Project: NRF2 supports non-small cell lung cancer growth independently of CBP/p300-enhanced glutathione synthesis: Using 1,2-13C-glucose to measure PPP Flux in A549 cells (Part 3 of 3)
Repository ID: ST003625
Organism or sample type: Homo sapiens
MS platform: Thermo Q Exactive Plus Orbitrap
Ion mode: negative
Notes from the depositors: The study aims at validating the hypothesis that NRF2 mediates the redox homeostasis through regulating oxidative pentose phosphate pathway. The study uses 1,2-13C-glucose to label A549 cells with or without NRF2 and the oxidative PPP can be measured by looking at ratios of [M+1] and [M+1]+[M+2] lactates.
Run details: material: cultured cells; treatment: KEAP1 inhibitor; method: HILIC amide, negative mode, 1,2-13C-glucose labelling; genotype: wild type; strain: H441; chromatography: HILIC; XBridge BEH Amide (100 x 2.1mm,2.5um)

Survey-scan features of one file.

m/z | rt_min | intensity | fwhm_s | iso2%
116.927 | 3.18 | 2.3e6 | 2 | -
157.086 | 3.18 | 3.7e5 | 14 | -
123.901 | 3.19 | 4.1e6 | 3 | -
114.935 | 3.19 | 4.0e6 | 3 | -
173.033 | 3.19 | 3.8e6 | 5 | -
255.233 | 3.19 | 2.6e6 | 8 | -
61.987 | 3.19 | 2.6e6 | 9 | -
232.924 | 3.19 | 4.0e5 | 2 | -
156.990 | 3.19 | 3.7e5 | 3 | -
185.117 | 3.19 | 3.5e5 | 3 | -
61.017 | 3.19 | 4.5e6 | 3 | -
155.001 | 3.19 | 1.3e6 | 6 | -
127.896 | 3.19 | 6.4e5 | 18 | -
119.016 | 3.19 | 6.1e5 | 8 | -
213.185 | 3.19 | 4.4e5 | 3 | -
101.060 | 3.19 | 4.3e5 | 2 | -
297.280 | 3.19 | 4.0e5 | 9 | -
248.985 | 3.19 | 3.5e5 | 9 | -
157.122 | 3.19 | 3.2e5 | 8 | -
148.979 | 3.20 | 9.3e5 | 4 | -
61.017 | 3.21 | 4.7e6 | 2 | -
144.102 | 3.21 | 6.7e5 | 4 | -
199.170 | 3.21 | 3.9e5 | 8 | -
146.965 | 3.21 | 1.2e6 | 5 | -
227.201 | 3.21 | 4.8e5 | 8 | -
262.990 | 3.21 | 3.8e5 | 2 | -
185.154 | 3.21 | 3.8e5 | 6 | -
325.311 | 3.21 | 3.6e5 | 9 | -
267.091 | 3.21 | 3.1e5 | 4 | -
125.899 | 3.22 | 1.5e6 | 6 | -
73.028 | 3.22 | 5.4e5 | 8 | -
269.249 | 3.22 | 5.2e5 | 11 | -
311.296 | 3.22 | 3.3e5 | 7 | -
116.933 | 3.22 | 2.0e6 | 4 | -
241.217 | 3.22 | 4.7e5 | 5 | -
61.017 | 3.23 | 4.2e6 | 5 | -
159.018 | 3.23 | 1.3e6 | 4 | -
248.986 | 3.23 | 3.4e5 | 7 | -
123.901 | 3.24 | 4.0e6 | 6 | -
229.048 | 3.24 | 4.3e5 | 5 | -
212.834 | 3.24 | 3.3e5 | 16 | -
114.935 | 3.24 | 3.8e6 | 2 | -
65.013 | 3.24 | 2.8e6 | 12 | -
119.946 | 3.25 | 5.0e5 | 6 | -
158.014 | 3.25 | 2.9e5 | 4 | -
114.935 | 3.25 | 4.4e6 | 2 | -
134.046 | 3.25 | 4.1e6 | 6 | -
91.057 | 3.25 | 8.6e5 | 1 | -
214.832 | 3.25 | 3.6e5 | 8 | -
112.984 | 3.26 | 3.7e6 | 2 | -
88.996 | 3.26 | 2.7e6 | 3 | -
91.002 | 3.26 | 1.8e6 | 9 | -
144.048 | 3.26 | 1.2e6 | 2 | -
134.046 | 3.27 | 3.8e6 | 2 | -
89.014 | 3.27 | 7.1e5 | 2 | -
112.050 | 3.27 | 3.1e5 | 11 | -
248.960 | 3.27 | 3.3e5 | 12 | -
112.984 | 3.28 | 4.7e6 | 3 | -
114.935 | 3.29 | 3.8e6 | 3 | -
89.020 | 3.29 | 2.4e6 | 5 | -
188.040 | 3.29 | 1.9e6 | 5 | -
297.077 | 3.29 | 4.6e5 | 6 | -
275.065 | 3.29 | 3.7e5 | 4 | -
298.080 | 3.29 | 3.1e5 | 5 | -
89.050 | 3.29 | 2.8e6 | 5 | -
273.068 | 3.29 | 1.0e6 | 5 | -
91.003 | 3.29 | 4.9e5 | 1 | -
96.968 | 3.29 | 4.3e5 | 4 | -
60.016 | 3.30 | 4.9e6 | 3 | -
272.055 | 3.30 | 1.1e6 | 5 | -
273.059 | 3.30 | 6.1e5 | 4 | -
125.899 | 3.30 | 1.4e6 | 3 | -
145.052 | 3.30 | 1.3e6 | 3 | -
272.065 | 3.30 | 1.3e6 | 5 | -
143.045 | 3.30 | 7.8e5 | 3 | -
233.078 | 3.30 | 7.5e5 | 3 | -
323.110 | 3.30 | 6.2e5 | 3 | -
126.038 | 3.30 | 3.0e5 | 4 | -
270.058 | 3.30 | 3.4e6 | 5 | -
234.081 | 3.30 | 3.2e6 | 3 | -
144.048 | 3.30 | 2.7e6 | 3 | -
324.113 | 3.30 | 2.5e6 | 3 | -
159.018 | 3.30 | 2.0e6 | 4 | -
325.116 | 3.30 | 1.9e6 | 3 | -
271.061 | 3.30 | 1.7e6 | 4 | -
235.084 | 3.30 | 1.6e6 | 3 | -
269.055 | 3.30 | 8.9e5 | 6 | -
329.130 | 3.30 | 6.4e5 | 3 | -
274.062 | 3.30 | 4.6e5 | 5 | -
116.053 | 3.30 | 4.5e5 | 3 | -
166.050 | 3.30 | 4.2e5 | 4 | -
271.052 | 3.30 | 3.0e5 | 5 | -
326.120 | 3.31 | 2.4e6 | 3 | -
327.123 | 3.31 | 1.6e6 | 3 | -
236.088 | 3.31 | 1.2e6 | 3 | -
237.091 | 3.31 | 9.4e5 | 4 | -
328.126 | 3.31 | 8.0e5 | 3 | -
89.015 | 3.32 | 7.3e5 | 4 | -
252.089 | 3.32 | 3.8e5 | 4 | -
244.103 | 3.32 | 2.0e6 | 4 | -
151.060 | 3.32 | 9.3e5 | 3 | -
187.038 | 3.32 | 5.2e5 | 6 | -
190.047 | 3.32 | 3.7e5 | 3 | -
242.096 | 3.33 | 2.7e6 | 4 | -
190.038 | 3.33 | 7.4e5 | 5 | -
245.106 | 3.33 | 6.0e5 | 3 | -
187.048 | 3.33 | 5.2e5 | 6 | -
152.064 | 3.33 | 4.4e6 | 4 | 16
114.935 | 3.33 | 3.6e6 | 3 | -
243.099 | 3.33 | 1.1e6 | 3 | -
198.069 | 3.33 | 1.1e6 | 4 | 15
250.082 | 3.33 | 4.3e5 | 3 | -
140.985 | 3.34 | 5.6e5 | 14 | -
60.016 | 3.34 | 2.7e6 | 4 | -
103.039 | 3.34 | 5.1e5 | 3 | -
155.074 | 3.34 | 3.4e5 | 5 | -
176.008 | 3.35 | 1.6e6 | 9 | -
189.055 | 3.35 | 5.6e5 | 14 | -
174.001 | 3.36 | 2.8e6 | 15 | -
254.080 | 3.36 | 7.4e5 | 3 | -
88.039 | 3.37 | 9.1e5 | 3 | -
330.117 | 3.37 | 3.6e6 | 2 | -
187.097 | 3.37 | 4.9e5 | 4 | -
146.081 | 3.37 | 4.7e5 | 2 | -
339.904 | 3.37 | 4.4e5 | 11 | -
286.091 | 3.37 | 3.7e5 | 2 | -
127.000 | 3.38 | 5.1e6 | 6 | -
332.124 | 3.38 | 1.9e6 | 3 | -
125.899 | 3.38 | 1.3e6 | 6 | -
276.062 | 3.38 | 3.4e5 | 2 | -
241.093 | 3.38 | 7.9e5 | 7 | -
243.062 | 3.38 | 5.6e5 | 3 | -
151.060 | 3.39 | 1.5e6 | 5 | -
123.901 | 3.40 | 3.6e6 | 19 | -
187.048 | 3.41 | 4.9e5 | 2 | -
276.085 | 3.41 | 1.4e6 | 4 | -
278.092 | 3.41 | 9.4e5 | 3 | -
125.899 | 3.42 | 1.5e6 | 3 | -
147.044 | 3.42 | 6.6e5 | 3 | -
114.935 | 3.42 | 2.4e6 | 5 | -
357.068 | 3.42 | 3.4e5 | 8 | -
271.070 | 3.42 | 3.4e5 | 3 | -
360.189 | 3.42 | 2.9e5 | 2 | -
232.059 | 3.43 | 8.9e5 | 4 | -
327.000 | 3.43 | 4.4e5 | 13 | -
277.089 | 3.43 | 2.9e5 | 4 | -
315.096 | 3.43 | 2.9e5 | 3 | -
131.090 | 3.43 | 2.2e6 | 1 | -
144.066 | 3.43 | 8.2e5 | 3 | -
431.085 | 3.44 | 2.9e5 | 6 | -
242.101 | 3.45 | 1.4e6 | 4 | -
244.108 | 3.45 | 8.3e5 | 3 | -
208.934 | 3.45 | 4.2e5 | 3 | -
316.134 | 3.45 | 5.7e5 | 4 | -
310.114 | 3.45 | 4.9e6 | 6 | -
131.090 | 3.45 | 3.6e6 | 3 | -
198.074 | 3.45 | 1.9e6 | 4 | -
314.128 | 3.45 | 1.8e6 | 7 | -
256.059 | 3.45 | 9.5e5 | 4 | -
87.019 | 3.45 | 4.1e5 | 3 | -
220.082 | 3.45 | 3.7e5 | 7 | -
134.046 | 3.46 | 4.6e6 | 3 | -
125.899 | 3.46 | 1.3e6 | 4 | -
317.065 | 3.46 | 8.6e5 | 12 | -
258.066 | 3.46 | 3.0e5 | 8 | -
429.079 | 3.47 | 4.4e5 | 11 | -
315.131 | 3.47 | 3.4e5 | 8 | -
315.059 | 3.47 | 1.2e6 | 11 | -
313.052 | 3.47 | 7.3e5 | 10 | -
427.072 | 3.47 | 4.9e5 | 11 | -
173.081 | 3.47 | 4.6e5 | 2 | -
206.054 | 3.48 | 7.0e5 | 13 | -
383.046 | 3.48 | 6.3e5 | 6 | -
102.956 | 3.48 | 5.6e5 | 5 | -
159.018 | 3.48 | 4.4e6 | 18 | -
89.032 | 3.48 | 3.6e5 | 1 | -
90.029 | 3.48 | 3.1e5 | 3 | -
258.075 | 3.49 | 4.3e5 | 3 | -
312.130 | 3.49 | 3.4e6 | 5 | -
222.098 | 3.49 | 2.0e6 | 5 | 20
224.999 | 3.50 | 3.6e5 | 11 | -
314.137 | 3.50 | 2.8e6 | 5 | 23
381.039 | 3.50 | 4.3e5 | 5 | -
244.071 | 3.50 | 3.2e5 | 3 | -
130.050 | 3.50 | 1.8e6 | 4 | -
313.134 | 3.50 | 6.1e5 | 4 | -
339.020 | 3.50 | 3.4e5 | 8 | -
271.032 | 3.51 | 5.9e5 | 6 | -
269.025 | 3.51 | 4.6e5 | 9 | -
385.053 | 3.51 | 3.8e5 | 7 | -
132.057 | 3.51 | 4.6e5 | 4 | -
160.021 | 3.51 | 3.2e5 | 12 | -
158.014 | 3.52 | 6.2e5 | 13 | -
324.993 | 3.52 | 6.0e5 | 14 | -
242.064 | 3.52 | 3.1e5 | 3 | -
111.019 | 3.52 | 1.8e6 | 10 | -
177.956 | 3.52 | 4.9e5 | 6 | -
125.899 | 3.53 | 1.2e6 | 4 | -
91.002 | 3.54 | 1.7e6 | 3 | -
91.058 | 3.54 | 1.1e6 | 1 | -
